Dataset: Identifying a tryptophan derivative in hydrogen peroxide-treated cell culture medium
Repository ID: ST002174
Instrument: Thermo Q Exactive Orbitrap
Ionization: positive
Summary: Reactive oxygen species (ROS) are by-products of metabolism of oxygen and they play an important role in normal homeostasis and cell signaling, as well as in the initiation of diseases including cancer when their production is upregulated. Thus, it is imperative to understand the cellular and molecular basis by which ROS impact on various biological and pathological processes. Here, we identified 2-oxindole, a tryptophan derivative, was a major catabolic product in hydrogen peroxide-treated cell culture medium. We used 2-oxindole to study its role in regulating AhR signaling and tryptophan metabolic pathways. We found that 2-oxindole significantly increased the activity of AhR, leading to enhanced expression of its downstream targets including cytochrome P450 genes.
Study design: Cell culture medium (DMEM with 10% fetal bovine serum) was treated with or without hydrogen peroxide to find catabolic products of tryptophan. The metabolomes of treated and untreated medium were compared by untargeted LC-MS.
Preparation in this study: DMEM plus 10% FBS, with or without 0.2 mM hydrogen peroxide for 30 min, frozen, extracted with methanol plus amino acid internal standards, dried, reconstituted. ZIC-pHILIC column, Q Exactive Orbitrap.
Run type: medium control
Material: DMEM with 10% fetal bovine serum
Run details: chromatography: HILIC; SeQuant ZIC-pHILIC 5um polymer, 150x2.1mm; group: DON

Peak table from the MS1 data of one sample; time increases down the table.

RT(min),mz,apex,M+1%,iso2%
24.50,495.8816,1.3e5,-,-
24.50,948.7962,1.2e5,-,-
24.50,615.8132,1.1e5,-,-
24.50,700.7645,8.6e4,-,-
24.50,593.3288,8.5e4,-,-
24.50,781.8031,8.1e4,-,-
24.50,507.3743,6.8e4,-,-
24.50,548.6294,4.5e4,-,-
24.53,764.7374,3.9e5,-,-
24.53,928.7559,3.7e5,23,-
24.53,885.2936,3.2e5,133,-
24.53,916.2941,2.4e5,-,-
24.53,706.8391,2.2e5,-,-
24.53,129.0065,2.0e5,-,-
24.53,466.8539,1.9e5,-,-
24.53,813.7738,1.8e5,-,-
24.53,866.7558,1.7e5,-,-
24.53,398.8840,1.7e5,-,-
24.53,602.3474,1.6e5,-,-
24.53,897.7561,1.6e5,-,-
24.53,622.8571,1.5e5,-,-
24.53,939.7471,1.5e5,-,-
24.53,128.9778,1.3e5,-,-
24.53,870.7015,1.1e5,-,-
24.53,980.7677,1.1e5,-,-
24.53,793.7650,1.1e5,-,-
24.53,549.3655,9.7e4,-,-
24.53,128.9338,8.4e4,-,-
24.53,719.3021,7.5e4,-,-
24.53,254.9318,6.9e4,-,-
24.53,921.7101,6.8e4,-,-
24.53,761.2934,6.4e4,-,-
24.57,990.7562,4.5e5,-,-
24.57,403.8845,4.5e5,-,-
24.57,342.8849,3.3e5,-,-
24.57,656.8007,3.2e5,-,-
24.57,147.9978,3.0e5,-,-
24.57,583.8094,3.0e5,-,-
24.57,896.2849,2.6e5,62,-
24.57,969.2757,2.6e5,129,-
24.57,999.7739,2.4e5,-,-
24.57,780.8322,1.9e5,-,-
24.57,553.8125,1.9e5,-,-
24.57,771.7828,1.8e5,-,-
24.57,319.0013,1.7e5,-,-
24.57,815.7469,1.6e5,-,-
24.57,908.7473,1.6e5,-,-
24.57,697.3208,1.4e5,62,-
24.57,877.7464,1.3e5,-,-
24.57,941.7188,1.3e5,-,-
24.57,444.9040,1.2e5,-,-
24.57,837.7288,1.2e5,-,-
24.57,750.3032,1.1e5,-,-
24.57,699.7946,1.0e5,-,-
24.57,678.8140,8.7e4,-,-
24.57,783.7761,7.7e4,-,-
24.57,403.0267,7.1e4,-,-
24.57,527.0990,6.8e4,-,-
24.57,157.0778,6.5e4,-,-
24.57,772.2843,6.3e4,-,-
24.57,115.4040,5.9e4,-,-
24.57,78.0320,5.8e4,-,-
24.57,624.3295,5.4e4,-,-
24.57,128.9943,5.1e4,-,-
24.57,487.0574,4.7e4,-,-
24.60,605.7911,3.8e5,-,-
24.60,927.2849,3.6e5,71,-
24.60,707.8098,3.6e5,-,-
24.60,844.7738,3.6e5,-,-
24.60,742.7557,3.1e5,-,-
24.60,791.7920,3.0e5,-,-
24.60,603.8186,3.0e5,-,-
24.60,770.3117,2.9e5,83,-
24.60,748.3297,2.9e5,69,-
24.60,917.7650,2.9e5,15,-
24.60,497.8542,2.7e5,-,-
24.60,875.7743,2.7e5,-,-
24.60,664.3479,2.6e5,71,-
24.60,633.3476,2.6e5,-,-
24.60,950.7376,2.1e5,-,-
24.60,168.8254,2.0e5,-,-
24.60,781.3023,1.8e5,-,-
24.60,958.2841,1.7e5,61,-
24.60,297.0089,1.6e5,-,-
24.60,340.9937,1.4e5,-,-
24.60,656.8325,1.4e5,-,-
24.60,413.8722,1.3e5,-,-
24.60,251.9434,1.2e5,-,-
24.60,381.0321,1.1e5,-,-
24.60,888.7371,9.7e4,-,-
24.60,846.7462,9.6e4,-,-
24.60,142.9665,9.3e4,-,-
24.60,461.6261,7.1e4,-,-
24.60,88.3561,6.9e4,-,-
24.60,353.4300,6.7e4,-,-
24.60,834.2842,6.7e4,-,-
24.60,381.0073,6.7e4,-,-
24.60,571.3474,6.7e4,-,-
24.60,529.3566,6.6e4,-,-
24.60,582.3381,6.4e4,-,-
